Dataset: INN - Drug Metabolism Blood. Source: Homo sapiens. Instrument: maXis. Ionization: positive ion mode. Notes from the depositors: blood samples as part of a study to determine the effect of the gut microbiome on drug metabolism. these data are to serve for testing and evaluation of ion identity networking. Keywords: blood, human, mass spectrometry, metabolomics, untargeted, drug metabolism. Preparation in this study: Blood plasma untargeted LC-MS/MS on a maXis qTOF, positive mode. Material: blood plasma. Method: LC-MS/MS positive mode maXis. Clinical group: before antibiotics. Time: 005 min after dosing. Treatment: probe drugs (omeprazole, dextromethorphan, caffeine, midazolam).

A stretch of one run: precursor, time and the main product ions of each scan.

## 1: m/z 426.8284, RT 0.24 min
m/z:80.9488, ab:11
m/z:191.0377, ab:14
m/z:203.0499, ab:10
m/z:232.8984, ab:9
m/z:234.8887, ab:8
m/z:249.0252, ab:10
m/z:269.0495, ab:11
m/z:308.9573, ab:14
m/z:312.0511, ab:9
m/z:381.0256, ab:100

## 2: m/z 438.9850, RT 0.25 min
m/z:80.9483, ab:25
m/z:82.9442, ab:13
m/z:140.9014, ab:11
m/z:164.9297, ab:9
m/z:198.8632, ab:15
m/z:200.8580, ab:9
m/z:256.8210, ab:15
m/z:261.0170, ab:9
m/z:381.0368, ab:19
m/z:403.0060, ab:100

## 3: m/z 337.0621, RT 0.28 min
m/z:132.0045, ab:1
m/z:146.0185, ab:2
m/z:204.0259, ab:14
m/z:217.0562, ab:2
m/z:233.0497, ab:2
m/z:247.0674, ab:3
m/z:261.0459, ab:2
m/z:279.0578, ab:9
m/z:293.0743, ab:2
m/z:337.0615, ab:100

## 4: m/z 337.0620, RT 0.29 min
m/z:132.0011, ab:5
m/z:146.0179, ab:2
m/z:203.0766, ab:4
m/z:204.0227, ab:10
m/z:217.0601, ab:2
m/z:221.0863, ab:3
m/z:233.0509, ab:2
m/z:247.0653, ab:4
m/z:279.0595, ab:8
m/z:337.0624, ab:100

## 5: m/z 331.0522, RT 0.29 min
m/z:225.0557, ab:8
m/z:231.0629, ab:4
m/z:243.0631, ab:6
m/z:251.0397, ab:5
m/z:261.0764, ab:5
m/z:269.0385, ab:5
m/z:287.0553, ab:12
m/z:288.1268, ab:4
m/z:305.0661, ab:11
m/z:331.0527, ab:100

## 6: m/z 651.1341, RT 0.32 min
m/z:147.9882, ab:3
m/z:293.0946, ab:6
m/z:315.0791, ab:100
m/z:316.0857, ab:10
m/z:317.0797, ab:3
m/z:355.0262, ab:7
m/z:359.0426, ab:68
m/z:360.0392, ab:6
m/z:375.0110, ab:3
m/z:651.1366, ab:34

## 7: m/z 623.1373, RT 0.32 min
m/z:287.0538, ab:10
m/z:305.0661, ab:7
m/z:331.0493, ab:100
m/z:332.0479, ab:9
m/z:333.0527, ab:9
m/z:349.0547, ab:10
m/z:455.9879, ab:6
m/z:477.9900, ab:7
m/z:540.0048, ab:19
m/z:623.1373, ab:29

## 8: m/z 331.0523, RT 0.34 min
m/z:104.0542, ab:6
m/z:128.0032, ab:9
m/z:163.0546, ab:7
m/z:225.0543, ab:6
m/z:243.0671, ab:9
m/z:261.0797, ab:12
m/z:269.0500, ab:6
m/z:287.0556, ab:25
m/z:305.0677, ab:26
m/z:331.0550, ab:100

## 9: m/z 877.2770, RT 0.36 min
m/z:160.0598, ab:13
m/z:293.0985, ab:100
m/z:294.1005, ab:12
m/z:295.1042, ab:2
m/z:315.0876, ab:1

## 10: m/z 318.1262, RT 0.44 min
m/z:130.0472, ab:4
m/z:145.0424, ab:5
m/z:156.0762, ab:16
m/z:157.0783, ab:5
m/z:178.0577, ab:5
m/z:188.0884, ab:5
m/z:214.0776, ab:5
m/z:232.0831, ab:5
m/z:250.1046, ab:5
m/z:316.0836, ab:100

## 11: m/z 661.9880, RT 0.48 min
m/z:182.0415, ab:10
m/z:203.0559, ab:8
m/z:315.0804, ab:100
m/z:316.0753, ab:9
m/z:369.0079, ab:9
m/z:473.2005, ab:8
m/z:478.9862, ab:10
m/z:622.0253, ab:28
m/z:631.0370, ab:8
m/z:659.9990, ab:15

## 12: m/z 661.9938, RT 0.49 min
m/z:141.0504, ab:9
m/z:293.0982, ab:10
m/z:315.0785, ab:100
m/z:317.0822, ab:9
m/z:359.0593, ab:12
m/z:369.0011, ab:9
m/z:375.0139, ab:20
m/z:618.4834, ab:10
m/z:622.0371, ab:27
m/z:659.9930, ab:24
